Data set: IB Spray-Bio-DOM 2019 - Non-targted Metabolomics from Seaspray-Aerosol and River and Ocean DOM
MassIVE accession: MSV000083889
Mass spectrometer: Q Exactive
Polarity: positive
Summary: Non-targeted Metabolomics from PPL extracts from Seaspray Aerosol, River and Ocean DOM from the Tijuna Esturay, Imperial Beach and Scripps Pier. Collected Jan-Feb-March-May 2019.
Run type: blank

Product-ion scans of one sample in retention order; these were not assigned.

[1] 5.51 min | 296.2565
mz,intensity
109.1018,25
149.1315,24
195.1382,223
255.1593,104
296.2564,999

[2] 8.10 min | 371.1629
mz,intensity
78.0311,42
78.9673,39
90.9769,80
98.9188,71
99.9975,41
143.1010,39
177.0135,59
184.8899,92
213.1125,63
230.1405,51
271.1673,126
272.0161,37
288.9651,44
312.8502,39
313.1760,235
347.7050,42
371.1629,999

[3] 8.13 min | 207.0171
mz,intensity
115.9641,999
116.9719,72
124.0870,50
133.9747,360
156.9907,108
165.1130,41
165.9912,72
184.0016,148
190.0975,44
207.0178,31
